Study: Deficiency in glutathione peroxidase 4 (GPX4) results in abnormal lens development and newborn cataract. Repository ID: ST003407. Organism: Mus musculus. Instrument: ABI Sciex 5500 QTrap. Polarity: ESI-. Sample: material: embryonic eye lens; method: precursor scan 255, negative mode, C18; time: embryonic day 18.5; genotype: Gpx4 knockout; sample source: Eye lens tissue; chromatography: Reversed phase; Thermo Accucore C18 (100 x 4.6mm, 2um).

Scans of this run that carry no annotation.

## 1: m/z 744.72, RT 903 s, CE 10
{"m_z": [255.21, 281.28, 281.51, 358.95, 386.93, 403.12, 411.18, 428.86, 450.88, 458.97, 478.81, 500.82, 506.32, 540.92, 604.90, 704.85, 724.85, 744.85],
 "height": [8, 78, 43, 22, 14, 14, 54, 14, 5, 27, 14, 41, 38, 49, 49, 11, 32, 100]}

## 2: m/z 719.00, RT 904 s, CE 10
{"m_z": [255.33, 359.05, 426.89, 454.94, 470.88, 494.96, 514.95, 534.89, 554.93, 574.94, 578.92, 598.92, 618.89, 638.86, 658.93, 678.88, 698.89, 718.91],
 "height": [19, 20, 17, 27, 17, 18, 19, 21, 31, 18, 22, 22, 21, 25, 44, 30, 28, 100]}

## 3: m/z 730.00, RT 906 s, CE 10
{"m_z": [255.26, 403.16, 425.94, 445.95, 490.95, 492.29, 503.95, 505.93, 517.93, 541.95, 545.88, 589.89, 629.91, 649.91, 669.89, 689.95, 709.87, 729.95],
 "height": [35, 69, 26, 31, 26, 62, 32, 32, 25, 38, 38, 39, 33, 32, 62, 45, 59, 100]}

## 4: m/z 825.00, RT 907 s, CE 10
{"m_z": [317.06, 419.00, 472.95, 510.91, 524.94, 560.84, 564.95, 576.90, 580.94, 598.85, 600.90, 620.84, 658.88, 661.01, 680.90, 719.46, 764.80, 824.87],
 "height": [46, 42, 50, 42, 39, 45, 47, 41, 40, 42, 38, 48, 52, 47, 58, 55, 48, 100]}

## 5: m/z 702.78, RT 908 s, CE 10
{"m_z": [307.01, 317.00, 432.94, 436.90, 458.92, 478.93, 479.49, 482.90, 498.92, 516.91, 538.90, 542.95, 562.89, 598.95, 602.95, 642.91, 682.88, 702.85],
 "height": [21, 24, 18, 18, 23, 34, 23, 26, 40, 38, 18, 28, 28, 35, 30, 45, 43, 100]}

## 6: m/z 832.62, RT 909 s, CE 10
{"m_z": [281.23, 281.80, 283.26, 309.30, 309.68, 311.35, 337.35, 478.75, 490.29, 506.30, 508.25, 508.64, 534.21, 534.40, 540.92, 772.43],
 "height": [63, 7, 22, 78, 2, 5, 4, 5, 3, 6, 26, 1, 2, 10, 3, 100]}

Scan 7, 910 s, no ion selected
{"m_z": [320.89, 341.88, 358.96, 363.47, 382.88, 425.00, 468.69, 645.00, 703.25, 718.15, 730.85, 745.62, 750.38, 765.00, 778.95, 791.05, 805.59, 826.82],
 "height": [8, 3, 11, 5, 3, 5, 3, 3, 6, 29, 4, 57, 5, 12, 85, 25, 100, 3]}

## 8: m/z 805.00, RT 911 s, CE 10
{"m_z": [255.24, 256.19, 281.28, 300.96, 335.05, 352.99, 440.90, 460.92, 480.27, 498.96, 521.15, 540.90, 600.85, 684.83, 744.45, 744.85, 745.39, 804.86],
 "height": [69, 20, 84, 18, 18, 22, 53, 22, 62, 31, 27, 49, 20, 33, 44, 47, 100, 73]}

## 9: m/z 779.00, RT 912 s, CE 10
{"m_z": [255.27, 256.26, 382.95, 480.22, 481.26, 508.90, 532.94, 534.92, 552.89, 554.84, 574.90, 594.84, 598.83, 610.80, 658.88, 718.38, 719.41, 778.88],
 "height": [100, 23, 27, 21, 19, 19, 18, 27, 21, 20, 22, 21, 20, 18, 25, 58, 74, 60]}

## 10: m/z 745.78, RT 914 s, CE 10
{"m_z": [255.20, 281.20, 282.21, 283.23, 312.00, 423.90, 460.97, 465.91, 481.29, 554.03, 599.99, 605.90, 642.05, 659.89, 665.87, 685.80, 745.45, 745.92],
 "height": [41, 83, 63, 34, 41, 25, 24, 37, 31, 27, 41, 64, 31, 25, 32, 49, 100, 92]}

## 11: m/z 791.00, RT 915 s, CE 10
{"m_z": [255.21, 342.95, 403.21, 448.90, 474.25, 474.85, 492.29, 493.31, 506.93, 525.10, 566.91, 586.96, 610.94, 650.87, 730.50, 731.42, 770.80, 790.88],
 "height": [50, 10, 34, 12, 24, 8, 100, 21, 13, 11, 13, 11, 10, 9, 65, 28, 11, 12]}

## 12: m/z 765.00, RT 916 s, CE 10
{"m_z": [255.24, 395.04, 466.27, 491.01, 500.94, 514.98, 520.94, 540.90, 559.03, 560.91, 580.91, 620.94, 664.91, 684.90, 704.85, 724.87, 744.87, 764.90],
 "height": [38, 40, 66, 42, 44, 49, 44, 41, 63, 34, 38, 35, 77, 47, 56, 59, 70, 100]}

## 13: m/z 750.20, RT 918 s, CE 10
{"m_z": [255.23, 303.25, 331.24, 365.17, 404.15, 452.22, 464.23, 545.94, 589.90, 603.92, 630.00, 649.91, 669.92, 689.88, 690.40, 709.91, 729.86, 749.91],
 "height": [42, 26, 83, 20, 23, 27, 33, 28, 19, 20, 38, 38, 38, 33, 66, 35, 40, 100]}

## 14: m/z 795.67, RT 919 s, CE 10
{"m_z": [377.92, 403.08, 433.91, 466.20, 467.18, 509.90, 540.40, 585.75, 591.88, 629.81, 631.85, 676.00, 735.81, 745.37, 775.85, 795.44, 795.69, 795.91],
 "height": [9, 11, 9, 10, 21, 12, 9, 9, 13, 10, 11, 11, 11, 23, 10, 100, 37, 11]}

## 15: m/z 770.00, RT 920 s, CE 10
{"m_z": [281.21, 307.34, 361.99, 430.02, 456.14, 505.91, 583.95, 587.85, 605.91, 609.89, 623.89, 629.92, 649.91, 689.91, 709.90, 729.86, 749.95, 769.92],
 "height": [39, 43, 37, 51, 33, 31, 34, 35, 57, 35, 37, 41, 69, 73, 45, 59, 100, 94]}

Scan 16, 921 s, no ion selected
{"m_z": [342.00, 354.64, 358.91, 403.50, 418.79, 466.69, 486.82, 527.69, 565.00, 587.00, 703.58, 718.89, 745.40, 764.15, 778.90, 791.08, 805.71, 832.88],
 "height": [3, 3, 3, 3, 6, 3, 3, 3, 4, 4, 10, 31, 19, 9, 74, 19, 100, 9]}

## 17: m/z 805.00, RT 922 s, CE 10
{"m_z": [255.23, 256.23, 281.22, 282.20, 330.91, 392.91, 442.92, 480.23, 506.25, 521.96, 580.83, 616.91, 620.83, 744.45, 744.85, 745.41, 784.90, 804.91],
 "height": [90, 16, 60, 28, 24, 14, 16, 19, 27, 17, 19, 15, 44, 100, 27, 85, 24, 56]}

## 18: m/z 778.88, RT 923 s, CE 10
{"m_z": [255.24, 255.63, 311.10, 319.00, 367.05, 404.93, 411.05, 429.00, 450.86, 462.11, 480.18, 535.18, 554.95, 595.08, 598.86, 718.44, 718.93, 778.89],
 "height": [100, 12, 7, 20, 14, 8, 11, 12, 18, 7, 30, 18, 7, 8, 9, 58, 12, 28]}

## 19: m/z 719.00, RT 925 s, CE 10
{"m_z": [255.30, 304.98, 315.05, 329.01, 343.26, 427.00, 441.00, 444.89, 512.89, 515.15, 515.58, 534.90, 578.92, 594.99, 618.90, 678.90, 698.91, 718.91],
 "height": [19, 51, 34, 30, 57, 26, 38, 34, 23, 64, 34, 40, 57, 26, 30, 81, 28, 100]}

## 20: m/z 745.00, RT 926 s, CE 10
{"m_z": [281.22, 358.98, 387.03, 430.97, 460.96, 490.95, 500.91, 536.86, 540.94, 580.94, 600.90, 624.91, 644.91, 664.90, 684.93, 704.89, 724.93, 744.85],
 "height": [42, 23, 24, 25, 22, 21, 35, 21, 42, 30, 22, 38, 23, 33, 33, 45, 50, 100]}

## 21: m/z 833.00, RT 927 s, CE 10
{"m_z": [255.22, 281.23, 282.26, 283.32, 309.26, 309.82, 311.49, 368.99, 419.12, 500.89, 508.24, 526.90, 608.90, 628.83, 666.87, 772.47, 772.81, 773.37],
 "height": [6, 85, 7, 11, 78, 11, 8, 8, 6, 13, 40, 6, 6, 7, 6, 100, 12, 34]}

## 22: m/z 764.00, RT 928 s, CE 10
{"m_z": [375.07, 389.92, 436.16, 455.96, 466.23, 466.82, 469.95, 537.05, 563.47, 583.95, 594.03, 623.88, 704.49, 717.62, 718.49, 723.86, 743.89, 763.92],
 "height": [14, 17, 29, 29, 83, 31, 23, 34, 40, 26, 20, 89, 57, 20, 57, 23, 80, 100]}

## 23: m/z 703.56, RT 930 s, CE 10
{"m_z": [352.99, 362.26, 363.94, 375.18, 429.23, 432.89, 438.01, 438.96, 439.95, 443.94, 459.90, 464.26, 480.02, 583.95, 643.95, 683.87, 703.56, 703.90],
 "height": [13, 100, 11, 16, 13, 11, 15, 14, 17, 11, 12, 12, 20, 18, 30, 17, 17, 42]}

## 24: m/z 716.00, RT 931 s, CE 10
{"m_z": [281.25, 323.01, 355.15, 355.97, 403.89, 481.97, 489.99, 491.99, 507.90, 515.94, 531.90, 535.98, 551.92, 635.86, 655.89, 695.85, 715.88, 716.39],
 "height": [25, 42, 18, 20, 23, 17, 18, 30, 30, 21, 21, 18, 27, 21, 19, 19, 100, 29]}

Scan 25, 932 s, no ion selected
{"m_z": [301.62, 314.50, 321.86, 338.75, 343.00, 355.31, 358.85, 362.24, 439.31, 451.50, 700.21, 717.75, 745.36, 766.57, 772.90, 779.04, 791.08, 805.93],
 "height": [4, 5, 3, 7, 3, 3, 3, 4, 4, 3, 6, 31, 35, 7, 4, 81, 41, 100]}

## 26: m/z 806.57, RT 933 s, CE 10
{"m_z": [255.26, 256.25, 283.24, 419.12, 464.80, 472.86, 480.21, 481.38, 490.18, 496.81, 507.27, 508.28, 666.95, 689.04, 745.31, 746.42, 746.96, 806.89],
 "height": [42, 3, 29, 2, 2, 3, 7, 10, 4, 2, 3, 48, 3, 2, 3, 100, 5, 8]}

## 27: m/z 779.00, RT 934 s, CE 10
{"m_z": [255.35, 256.28, 342.99, 408.90, 412.95, 414.96, 467.10, 474.88, 480.27, 515.00, 534.95, 574.94, 585.15, 595.04, 612.94, 678.96, 718.87, 719.52],
 "height": [100, 80, 59, 62, 41, 41, 38, 44, 82, 54, 56, 41, 54, 62, 56, 95, 74, 59]}

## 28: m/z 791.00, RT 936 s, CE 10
{"m_z": [255.24, 281.15, 311.02, 403.23, 415.04, 440.95, 474.24, 492.27, 493.25, 546.89, 566.89, 590.90, 606.92, 690.86, 730.46, 731.44, 770.94, 790.95],
 "height": [50, 19, 10, 18, 10, 22, 24, 100, 38, 22, 14, 12, 15, 10, 73, 26, 28, 19]}

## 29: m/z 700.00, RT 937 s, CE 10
{"m_z": [418.19, 420.91, 433.91, 436.23, 449.92, 453.93, 455.93, 467.00, 469.91, 511.87, 519.95, 559.98, 599.87, 619.94, 639.92, 660.00, 679.89, 699.91],
 "height": [31, 40, 36, 54, 31, 31, 40, 46, 29, 34, 41, 44, 51, 40, 41, 62, 51, 100]}

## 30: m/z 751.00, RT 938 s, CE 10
{"m_z": [305.10, 372.94, 377.09, 378.97, 391.00, 407.06, 453.00, 463.07, 482.85, 486.88, 504.98, 510.96, 566.94, 602.94, 690.89, 710.91, 730.91, 750.90],
 "height": [36, 25, 29, 25, 24, 23, 53, 48, 36, 57, 33, 26, 34, 58, 41, 60, 28, 100]}
